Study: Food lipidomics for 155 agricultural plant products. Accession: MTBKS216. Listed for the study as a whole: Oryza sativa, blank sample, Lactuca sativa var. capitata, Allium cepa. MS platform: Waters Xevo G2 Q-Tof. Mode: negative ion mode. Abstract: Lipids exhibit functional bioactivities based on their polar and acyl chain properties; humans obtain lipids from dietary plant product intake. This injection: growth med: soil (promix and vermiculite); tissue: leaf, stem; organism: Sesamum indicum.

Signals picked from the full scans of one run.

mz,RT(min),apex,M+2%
263.886,11.24,1.1e2,-
695.473,11.25,3.5e2,-
694.465,11.26,3.0e2,-
101.932,11.26,1.8e2,-
148.053,11.26,1.2e2,-
195.809,11.26,3.3e2,-
197.809,11.27,4.9e2,-
693.447,11.27,1.9e2,-
121.040,11.27,2.9e2,-
243.945,11.27,1.8e2,-
146.881,11.27,1.4e2,-
130.042,11.28,1.6e2,-
320.718,11.28,3.7e2,-
123.053,11.28,2.1e2,-
197.805,11.29,2.5e2,-
144.879,11.29,3.2e2,-
322.717,11.30,4.2e2,-
485.290,11.30,2.0e2,-
669.452,11.31,3.7e2,-
219.844,11.31,4.2e2,-
122.034,11.31,1.3e2,-
221.841,11.32,2.5e2,-
137.035,11.32,1.9e2,-
162.892,11.32,1.1e2,-
197.810,11.32,3.4e2,-
671.457,11.32,1.9e2,-
255.823,11.33,3.5e2,-
134.894,11.33,1.6e2,-
672.483,11.33,1.6e2,-
124.052,11.33,1.4e2,-
144.884,11.33,5.3e2,-
261.892,11.33,2.1e2,-
146.965,11.34,4.9e2,-
257.826,11.34,3.3e2,-
322.714,11.34,3.2e2,-
109.044,11.34,4.7e2,-
119.946,11.34,2.4e2,-
695.469,11.35,2.6e2,-
148.049,11.35,1.5e2,-
197.808,11.35,3.6e2,-
183.013,11.35,2.0e2,-
142.884,11.36,3.0e2,-
219.850,11.36,2.6e2,-
138.019,11.36,1.2e2,-
243.954,11.36,2.0e2,-
145.048,11.36,1.4e2,-
134.034,11.36,1.1e2,-
127.053,11.36,1.1e2,-
231.937,11.37,4.0e2,-
219.846,11.37,4.0e2,-
322.714,11.37,3.9e2,-
672.461,11.37,2.5e2,-
124.054,11.37,2.3e2,-
669.457,11.38,3.2e2,-
146.970,11.38,2.6e2,-
293.176,11.38,1.1e2,-
430.625,11.39,3.0e2,-
195.810,11.39,2.7e2,-
255.819,11.39,1.2e2,-
146.881,11.39,1.3e2,-
144.881,11.40,2.6e2,-
243.951,11.40,2.5e2,-
139.008,11.40,1.6e2,-
216.880,11.41,1.4e2,-
162.894,11.41,1.2e2,-
344.197,11.42,1.9e2,-
123.053,11.43,1.2e2,-
219.851,11.43,3.5e2,-
159.975,11.43,2.1e2,-
182.835,11.43,1.6e2,-
191.018,11.43,1.5e2,-
261.889,11.44,1.8e2,-
231.933,11.44,1.6e2,-
109.038,11.44,4.8e2,-
221.840,11.44,2.8e2,-
195.811,11.44,2.2e2,-
671.469,11.45,3.0e2,-
257.819,11.45,2.8e2,-
185.918,11.45,1.4e2,-
322.719,11.46,2.0e2,-
255.825,11.47,1.4e2,-
697.490,11.47,1.5e2,-
107.027,11.47,1.8e2,-
124.049,11.47,1.7e2,-
282.921,11.48,2.4e2,-
263.889,11.48,2.0e2,-
195.815,11.49,3.2e2,-
144.883,11.49,2.4e2,-
130.037,11.49,1.6e2,-
137.038,11.49,1.4e2,-
174.858,11.49,1.2e2,-
142.883,11.49,5.1e2,-
134.041,11.50,2.2e2,-
144.875,11.50,2.1e2,-
669.448,11.50,2.1e2,-
123.057,11.50,1.4e2,-
185.914,11.50,1.8e2,-
139.009,11.51,1.1e2,-
937.530,11.52,2.1e2,-
485.278,11.52,1.6e2,-
